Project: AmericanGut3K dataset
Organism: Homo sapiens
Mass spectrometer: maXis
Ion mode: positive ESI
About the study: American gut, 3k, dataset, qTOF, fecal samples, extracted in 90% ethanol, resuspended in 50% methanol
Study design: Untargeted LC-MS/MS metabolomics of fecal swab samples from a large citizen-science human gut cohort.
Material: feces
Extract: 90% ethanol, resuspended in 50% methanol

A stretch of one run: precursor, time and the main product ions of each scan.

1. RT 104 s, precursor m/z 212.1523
{"ions": [[84.9593, 6], [89.0584, 30], [96.0470, 6], [97.1013, 5], [117.0700, 6], [133.0840, 15], [140.0656, 5], [145.9919, 5], [148.9819, 6], [152.9737, 6], [159.0951, 6], [165.0354, 5], [189.0217, 8], [193.0891, 12], [195.1222, 100], [196.0669, 6], [196.0974, 5], [206.0249, 5]]}

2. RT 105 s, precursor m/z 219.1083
{"ions": [[84.9582, 12], [114.0945, 13], [117.0750, 25], [142.1271, 10], [149.0131, 9], [178.9435, 15], [191.0175, 14], [194.9442, 16], [195.0147, 12], [195.9680, 9], [212.9480, 18], [213.9834, 21], [217.1037, 100]]}

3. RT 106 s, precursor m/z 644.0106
{"ions": [[90.9766, 9], [201.9306, 9], [239.2433, 9], [297.0175, 8], [298.0833, 8], [328.9409, 8], [339.2188, 16], [384.9258, 8], [415.0002, 8], [460.6815, 10], [524.1155, 8], [528.1672, 9], [544.1654, 11], [545.1490, 9], [557.5057, 10], [580.6264, 12], [587.1489, 8], [644.0112, 100]]}

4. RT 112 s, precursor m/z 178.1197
{"ions": [[109.9696, 6], [114.9693, 5], [119.0482, 17], [150.0125, 7], [154.9390, 5], [178.1229, 100]]}

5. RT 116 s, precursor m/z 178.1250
{"ions": [[91.0478, 10], [119.0485, 16], [128.0212, 6], [133.0426, 7], [135.9481, 5], [158.9586, 6], [160.0051, 6], [168.9971, 4], [178.1215, 100]]}

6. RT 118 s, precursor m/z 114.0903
{"ions": [[84.0786, 5], [90.9463, 12], [108.9592, 5], [110.9731, 2], [114.0907, 100]]}

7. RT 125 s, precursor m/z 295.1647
{"ions": [[91.0508, 11], [96.0437, 11], [112.0572, 13], [121.0874, 11], [130.0794, 11], [134.0709, 9], [169.1010, 11], [183.1001, 13], [225.1185, 9], [229.0004, 12], [236.2066, 9], [242.0006, 14], [251.1389, 11], [266.1104, 9], [276.1318, 16], [276.2107, 9], [293.2034, 20], [295.1678, 100]]}

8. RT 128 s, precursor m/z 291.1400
{"ions": [[115.0508, 8], [124.0843, 11], [134.0621, 12], [144.1067, 13], [154.0522, 10], [156.1376, 8], [185.1104, 10], [199.0819, 8], [201.0993, 9], [203.0033, 9], [214.1010, 9], [243.0865, 8], [251.1138, 9], [256.0694, 9], [262.0466, 11], [271.0430, 10], [272.1212, 8], [291.1370, 100]]}

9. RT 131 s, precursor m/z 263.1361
{"ions": [[84.8901, 3], [118.0653, 2], [124.0737, 2], [131.0495, 3], [150.0512, 2], [175.0949, 3], [176.0919, 2], [176.9391, 2], [192.9312, 3], [195.0426, 2], [224.0855, 3], [233.0286, 2], [245.0931, 3], [251.9108, 2], [258.0704, 2], [260.1207, 2], [261.1311, 100], [263.1362, 48]]}

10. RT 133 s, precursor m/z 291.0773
{"ions": [[89.0572, 3], [115.0097, 5], [130.0499, 3], [158.0797, 3], [200.9557, 4], [205.0208, 4], [205.1525, 3], [207.0501, 3], [217.0969, 3], [221.0782, 8], [231.0829, 3], [233.0871, 4], [245.1530, 3], [252.0184, 3], [288.9669, 4], [289.0887, 100], [289.1751, 5], [289.2106, 6]]}

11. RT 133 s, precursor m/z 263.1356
{"ions": [[94.0639, 2], [99.9835, 2], [115.0529, 2], [133.0987, 2], [154.9856, 3], [161.0275, 2], [176.1090, 2], [198.1426, 2], [205.0819, 2], [246.8437, 4], [254.0987, 2], [261.0855, 3], [261.1310, 100], [263.1348, 36]]}

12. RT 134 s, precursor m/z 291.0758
{"ions": [[133.0168, 5], [133.9660, 3], [155.1190, 4], [160.0493, 3], [183.0758, 3], [193.0482, 4], [203.0572, 4], [205.0119, 5], [231.0870, 11], [244.1441, 6], [245.1295, 5], [246.1417, 3], [257.1228, 3], [271.1773, 4], [283.9314, 4], [285.0595, 5], [289.0542, 3], [289.0895, 100]]}

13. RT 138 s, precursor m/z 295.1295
{"ions": [[84.0424, 11], [105.0275, 9], [120.0788, 38], [134.0455, 9], [166.0853, 100], [167.0893, 19], [170.1366, 11], [186.0769, 10], [192.0987, 14], [204.9349, 15], [228.1218, 12], [250.9257, 9], [274.0704, 9], [278.1166, 13], [280.1389, 16], [293.1524, 19], [293.1871, 9], [295.1255, 59]]}

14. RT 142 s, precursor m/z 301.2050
{"ions": [[89.0586, 20], [107.0701, 1], [133.0852, 26], [134.0893, 1], [177.1115, 13], [178.1142, 1], [195.1223, 2], [221.1380, 2], [239.1491, 2], [283.1747, 100], [284.1775, 13], [285.1790, 2]]}

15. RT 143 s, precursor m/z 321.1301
{"ions": [[212.8836, 1], [261.1312, 7], [262.1327, 1], [300.0967, 2], [319.1364, 100], [321.1348, 14]]}

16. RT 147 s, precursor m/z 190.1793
{"ions": [[88.0756, 7], [89.0584, 6], [152.0507, 7], [167.9776, 8], [172.0869, 10], [172.1676, 7], [174.0761, 7], [190.1806, 100]]}

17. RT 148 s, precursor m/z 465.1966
{"ions": [[75.0434, 5], [99.0443, 6], [110.0965, 5], [130.0579, 6], [225.0961, 6], [227.2067, 8], [241.1303, 6], [269.1311, 8], [275.1180, 6], [352.1494, 7], [367.1359, 6], [377.0333, 6], [389.4313, 8], [405.1728, 6], [428.1967, 9], [433.1896, 6], [451.1890, 8], [465.1921, 100]]}

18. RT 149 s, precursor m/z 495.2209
{"ions": [[89.0569, 29], [169.0222, 19], [180.1009, 29], [207.1291, 23], [209.0774, 22], [242.1288, 23], [256.1690, 19], [300.9951, 21], [376.1942, 33], [396.9588, 19], [401.1359, 27], [413.9269, 23], [437.2058, 22], [459.6554, 20], [465.2594, 20], [477.7914, 24], [493.2220, 71], [495.2242, 100]]}

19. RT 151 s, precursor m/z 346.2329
{"ions": [[89.0588, 45], [90.0629, 3], [107.0696, 1], [133.0849, 43], [134.0890, 4], [177.1116, 17], [178.1152, 3], [195.1238, 1], [221.1388, 4], [222.1416, 1], [239.1483, 3], [240.1540, 1], [283.1734, 5], [327.2008, 100], [328.2049, 27], [329.2057, 5], [344.2256, 6]]}

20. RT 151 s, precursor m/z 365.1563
{"ions": [[80.0483, 3], [163.0263, 2], [182.0856, 4], [201.1389, 2], [207.0534, 3], [252.0820, 2], [252.8488, 2], [254.0932, 2], [276.1151, 3], [305.1545, 8], [311.6620, 2], [328.1607, 5], [330.1905, 2], [336.0431, 2], [363.1611, 84], [363.2151, 7], [363.2547, 2], [365.1568, 100]]}

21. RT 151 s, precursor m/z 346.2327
{"ions": [[89.0587, 30], [90.0626, 1], [133.0853, 37], [134.0889, 4], [177.1118, 17], [178.1143, 2], [221.1372, 4], [239.1477, 3], [283.1748, 3], [327.2015, 100], [328.2045, 28], [329.2065, 5], [344.2275, 7]]}

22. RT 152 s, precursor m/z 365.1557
{"ions": [[305.1557, 14], [306.1559, 1], [363.1628, 100], [363.2233, 8], [365.1597, 17]]}

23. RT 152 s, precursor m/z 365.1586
{"ions": [[305.1561, 13], [306.1617, 2], [363.1619, 100], [363.2270, 5], [365.1604, 9]]}

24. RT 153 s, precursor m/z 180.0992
{"ions": [[120.0494, 5], [133.0674, 5], [136.0970, 8], [137.0625, 11], [137.1051, 6], [139.1110, 5], [166.0182, 5], [180.0995, 100]]}

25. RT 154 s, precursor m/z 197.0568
{"ions": [[126.0435, 10], [126.9677, 3], [133.0293, 5], [139.0533, 5], [140.0605, 5], [151.0262, 8], [154.0562, 6], [155.0464, 20], [159.0491, 4], [168.0541, 47], [174.9867, 3], [186.1426, 7], [195.0552, 4], [197.0580, 100]]}

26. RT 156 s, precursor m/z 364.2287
{"ions": [[123.0847, 8], [133.1030, 7], [189.1080, 6], [216.0942, 6], [229.0607, 7], [233.0031, 7], [301.1806, 6], [304.0845, 6], [305.1579, 40], [316.1619, 8], [321.1622, 6], [328.8142, 8], [337.2159, 6], [339.1708, 7], [345.2199, 8], [360.1723, 6], [362.1635, 10], [364.2306, 100]]}

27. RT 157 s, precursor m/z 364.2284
{"ions": [[120.0815, 10], [121.0450, 12], [133.0992, 13], [134.0543, 13], [145.0041, 13], [238.9875, 11], [244.0631, 12], [255.1068, 11], [261.1338, 14], [300.0139, 10], [305.1501, 13], [316.1065, 10], [323.0936, 10], [331.0490, 10], [333.2487, 16], [362.1664, 10], [362.4372, 18], [364.2283, 100]]}

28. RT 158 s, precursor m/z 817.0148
{"ions": [[163.0183, 2], [221.0187, 8], [238.9860, 7], [240.9826, 5], [319.0067, 2], [326.9779, 2], [416.4979, 2], [416.9908, 7], [417.9896, 6], [418.4955, 3], [419.0017, 100], [420.0044, 11], [420.9999, 70], [422.0095, 12], [422.9993, 19], [423.9995, 2], [615.0027, 2], [616.4983, 2]]}

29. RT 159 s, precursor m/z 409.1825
{"ions": [[114.9971, 1], [149.0609, 1], [177.0890, 1], [181.0580, 1], [206.0914, 1], [213.0751, 3], [251.0853, 2], [277.1006, 2], [292.0034, 1], [345.4159, 2], [346.2275, 1], [349.1782, 5], [350.1953, 1], [375.2490, 1], [377.0671, 1], [407.1089, 1], [407.1896, 45], [409.1843, 100]]}

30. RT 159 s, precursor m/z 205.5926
{"ions": [[126.0406, 7], [139.0517, 10], [145.0124, 8], [146.9624, 6], [148.0570, 15], [152.0667, 8], [158.1597, 6], [159.0386, 10], [161.0144, 8], [161.0650, 100], [163.0288, 36], [165.1820, 6], [181.0376, 15], [183.0791, 76], [184.0763, 6], [185.0762, 10], [189.0405, 12], [196.0871, 5]]}

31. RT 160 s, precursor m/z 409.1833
{"ions": [[349.1821, 11], [350.1888, 1], [407.1880, 100], [409.1849, 17]]}

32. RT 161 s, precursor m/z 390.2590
{"ions": [[89.0589, 36], [90.0611, 2], [133.0853, 37], [134.0890, 3], [177.1120, 19], [178.1157, 2], [221.1381, 5], [239.1504, 2], [265.1647, 2], [283.1758, 4], [327.2016, 4], [371.2273, 100], [372.2312, 25], [373.2324, 4], [388.2542, 19]]}

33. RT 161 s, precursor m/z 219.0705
{"ions": [[100.9900, 5], [126.0404, 3], [139.0514, 11], [148.0548, 13], [155.0417, 8], [157.0708, 3], [159.0489, 3], [161.0518, 7], [163.0243, 3], [168.0563, 14], [170.0505, 3], [181.0600, 11], [182.0619, 3], [189.0491, 3], [190.0663, 31], [191.0694, 3], [201.1170, 3], [219.0696, 100]]}

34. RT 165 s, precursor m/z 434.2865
{"ions": [[89.0589, 29], [90.0623, 1], [133.0853, 35], [134.0889, 2], [177.1116, 20], [178.1144, 2], [221.1383, 7], [239.1488, 1], [265.1642, 3], [283.1750, 2], [309.1898, 2], [327.2009, 4], [371.2275, 3], [415.2539, 100], [416.2571, 25], [417.2601, 5], [432.2802, 33], [434.2869, 2]]}

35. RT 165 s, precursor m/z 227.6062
{"ions": [[89.0573, 6], [126.0414, 11], [139.0525, 20], [145.0172, 15], [145.9044, 6], [161.0645, 65], [163.0279, 31], [174.0734, 14], [181.0377, 29], [183.0775, 89], [189.0457, 14], [196.0845, 7], [202.8938, 7], [205.0390, 8], [205.0902, 100], [207.0534, 52], [218.1021, 7], [225.0596, 11]]}

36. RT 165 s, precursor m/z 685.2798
{"ions": [[89.0590, 14], [131.0306, 2], [133.0855, 19], [134.0871, 2], [156.0135, 12], [175.0957, 2], [177.1132, 15], [235.1665, 2], [271.0301, 13], [328.1991, 2], [371.2372, 2], [415.2543, 100], [416.1329, 2], [416.2579, 13], [417.2619, 3], [475.1923, 2], [616.1097, 2], [685.2888, 2]]}

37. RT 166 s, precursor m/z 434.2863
{"ions": [[87.0433, 2], [89.0588, 30], [133.0853, 36], [134.0887, 3], [177.1116, 20], [178.1153, 2], [221.1380, 7], [227.1041, 1], [265.1639, 3], [283.1748, 2], [309.1903, 2], [327.1998, 3], [371.2272, 4], [415.2535, 100], [416.2574, 26], [417.2596, 5], [432.2802, 35], [434.2855, 2]]}

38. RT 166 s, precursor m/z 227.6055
{"ions": [[119.0022, 6], [145.0165, 6], [148.0551, 5], [158.8648, 5], [161.0650, 31], [163.0280, 26], [174.0680, 5], [181.0382, 15], [183.0777, 76], [189.0438, 13], [205.0394, 9], [205.0901, 100], [207.0529, 51], [207.0907, 5], [208.0579, 5], [225.0628, 13]]}

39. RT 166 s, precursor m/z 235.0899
{"ions": [[146.0371, 10], [147.0370, 56], [153.0938, 12], [156.0437, 9], [159.0491, 22], [160.0447, 13], [160.9821, 9], [161.0645, 48], [163.0309, 16], [166.1336, 13], [168.0529, 15], [172.1669, 9], [183.0769, 23], [205.0090, 9], [205.0906, 21], [207.0533, 12], [213.0714, 9], [235.0900, 100]]}

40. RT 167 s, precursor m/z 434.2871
{"ions": [[87.0429, 1], [89.0587, 27], [133.0851, 35], [134.0893, 3], [177.1113, 19], [178.1152, 2], [221.1380, 7], [239.1488, 1], [265.1640, 3], [283.1743, 2], [309.1902, 2], [327.2015, 3], [371.2267, 4], [415.2537, 100], [416.2569, 26], [417.2595, 6], [432.2799, 35], [434.2849, 2]]}

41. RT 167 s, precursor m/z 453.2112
{"ions": [[393.2103, 11], [394.2130, 2], [434.3045, 1], [451.2148, 100], [453.2112, 14]]}

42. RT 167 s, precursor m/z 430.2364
{"ions": [[87.0430, 2], [89.0588, 34], [103.0379, 4], [131.0699, 2], [133.0853, 37], [134.0886, 1], [175.0961, 1], [177.1118, 18], [221.1380, 6], [239.1490, 1], [265.1640, 2], [283.1756, 2], [309.1890, 2], [327.2014, 2], [371.2280, 3], [415.2535, 100], [416.2576, 11]]}

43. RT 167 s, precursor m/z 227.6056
{"ions": [[97.1280, 6], [135.0496, 6], [139.0536, 13], [145.0192, 10], [154.0855, 8], [161.0642, 63], [163.0283, 30], [174.0750, 11], [177.0445, 11], [181.0362, 16], [183.0752, 63], [189.0428, 12], [193.0630, 6], [193.1221, 11], [204.0725, 8], [205.0915, 100], [207.0549, 49], [208.0539, 9]]}

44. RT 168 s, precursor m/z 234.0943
{"ions": [[119.0018, 4], [126.0438, 4], [137.0333, 5], [146.0405, 5], [147.0414, 4], [148.0531, 4], [151.0294, 6], [161.0653, 10], [168.0576, 5], [174.0710, 15], [183.0777, 15], [184.0006, 4], [187.1511, 4], [188.0807, 4], [205.0923, 30], [207.0515, 4], [212.0806, 15], [234.0939, 100]]}

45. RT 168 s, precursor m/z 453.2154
{"ions": [[393.2093, 11], [394.2109, 2], [451.2151, 100], [453.2153, 10]]}

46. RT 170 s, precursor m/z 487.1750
{"ions": [[180.1041, 5], [182.1217, 3], [234.1456, 2], [284.1266, 3], [295.1540, 5], [317.1789, 2], [350.1939, 5], [411.1551, 2], [423.2265, 38], [424.2276, 11], [429.1694, 31], [430.1738, 4], [467.1758, 4], [467.2185, 11], [468.2198, 6], [485.1405, 2], [485.2281, 13], [487.1761, 100]]}

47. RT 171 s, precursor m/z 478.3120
{"ions": [[87.0433, 2], [89.0587, 32], [133.0852, 37], [134.0885, 2], [177.1116, 20], [178.1149, 2], [221.1382, 7], [265.1640, 4], [309.1904, 2], [327.2007, 2], [353.2153, 2], [371.2273, 3], [415.2542, 4], [459.2799, 100], [460.2833, 26], [461.2850, 5], [476.3066, 61], [478.3115, 3]]}

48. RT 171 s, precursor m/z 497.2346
{"ions": [[119.0687, 1], [123.0696, 1], [187.1151, 1], [204.0524, 1], [206.1140, 1], [207.0506, 1], [249.1243, 1], [267.1214, 1], [274.1097, 1], [305.1301, 1], [331.1536, 1], [358.1101, 1], [393.2213, 1], [439.1306, 1], [487.2654, 1], [491.8498, 1], [495.2413, 6], [497.2355, 100]]}

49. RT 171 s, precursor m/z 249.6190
{"ions": [[89.0606, 5], [139.0524, 6], [145.0187, 10], [152.0592, 5], [161.0644, 26], [163.0266, 15], [174.0679, 6], [181.0383, 18], [183.0788, 26], [189.0443, 16], [196.0853, 9], [205.0905, 43], [207.0526, 33], [225.0642, 11], [227.1045, 100], [228.1012, 7], [233.0693, 23], [234.0771, 6]]}

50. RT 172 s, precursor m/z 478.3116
{"ions": [[87.0431, 2], [89.0588, 30], [133.0852, 35], [134.0889, 3], [177.1116, 20], [178.1145, 2], [221.1382, 7], [265.1637, 5], [309.1901, 2], [327.2010, 2], [353.2160, 2], [371.2267, 3], [415.2527, 4], [459.2799, 100], [460.2828, 25], [461.2845, 5], [476.3061, 63], [478.3120, 3]]}

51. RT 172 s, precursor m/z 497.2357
{"ions": [[437.2354, 15], [438.2392, 2], [495.2406, 100], [497.2366, 35]]}

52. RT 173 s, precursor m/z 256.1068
{"ions": [[139.0520, 11], [146.0398, 7], [147.0366, 7], [155.0485, 8], [161.0636, 5], [163.0287, 10], [168.0531, 16], [174.0738, 7], [182.0609, 7], [183.0807, 10], [196.0843, 15], [205.0905, 10], [207.0502, 6], [226.1167, 10], [227.1037, 9], [233.0692, 6], [251.0780, 5], [256.1077, 100]]}

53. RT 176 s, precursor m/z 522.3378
{"ions": [[87.0432, 3], [89.0588, 41], [90.0623, 2], [131.0695, 2], [133.0854, 44], [134.0890, 3], [177.1118, 23], [221.1381, 7], [265.1639, 4], [283.1753, 2], [309.1897, 3], [415.2534, 2], [459.2797, 3], [503.3062, 100], [504.3091, 22], [505.3111, 5], [520.3325, 93], [522.3374, 5]]}

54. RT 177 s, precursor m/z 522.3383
{"ions": [[87.0430, 2], [89.0588, 32], [131.0699, 2], [133.0853, 38], [134.0884, 3], [177.1116, 21], [221.1376, 8], [265.1643, 5], [283.1739, 2], [309.1900, 4], [353.2164, 2], [415.2537, 3], [459.2792, 3], [503.3063, 100], [504.3094, 23], [505.3104, 6], [520.3330, 94], [522.3388, 5]]}

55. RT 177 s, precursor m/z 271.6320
{"ions": [[139.0524, 7], [145.0160, 16], [161.0654, 13], [163.0287, 27], [174.0739, 15], [181.0374, 11], [183.0785, 27], [189.0413, 13], [196.0864, 9], [205.0878, 13], [207.0549, 50], [218.0987, 12], [227.1035, 43], [233.0690, 26], [249.1187, 100], [251.0795, 38], [252.0825, 11], [259.0790, 7]]}

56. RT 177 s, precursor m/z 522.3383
{"ions": [[87.0432, 3], [89.0588, 35], [131.0695, 2], [133.0853, 39], [134.0889, 3], [177.1115, 21], [221.1378, 8], [265.1640, 5], [283.1742, 2], [309.1906, 3], [353.2171, 2], [415.2534, 3], [459.2808, 3], [503.3065, 100], [504.3096, 25], [505.3121, 5], [520.3331, 96], [522.3376, 5]]}

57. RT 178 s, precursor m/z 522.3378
{"ions": [[87.0431, 2], [89.0587, 42], [131.0701, 2], [133.0854, 46], [134.0888, 3], [177.1118, 22], [221.1379, 6], [265.1638, 4], [283.1748, 2], [309.1910, 3], [353.2164, 2], [415.2511, 2], [459.2787, 3], [503.3062, 100], [504.3093, 24], [505.3113, 6], [520.3322, 94], [522.3380, 5]]}

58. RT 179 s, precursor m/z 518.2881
{"ions": [[87.0429, 3], [89.0588, 35], [103.0377, 4], [131.0691, 2], [133.0853, 40], [134.0888, 2], [175.0965, 2], [177.1114, 18], [221.1381, 5], [265.1638, 3], [283.1753, 1], [309.1894, 3], [327.2022, 2], [353.2159, 2], [415.2502, 2], [459.2816, 3], [503.3061, 100], [504.3094, 14]]}

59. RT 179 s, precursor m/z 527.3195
{"ions": [[525.2878, 100], [527.3192, 39]]}

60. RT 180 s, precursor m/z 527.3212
{"ions": [[103.0377, 3], [442.2685, 2], [525.2880, 100], [527.3198, 81]]}
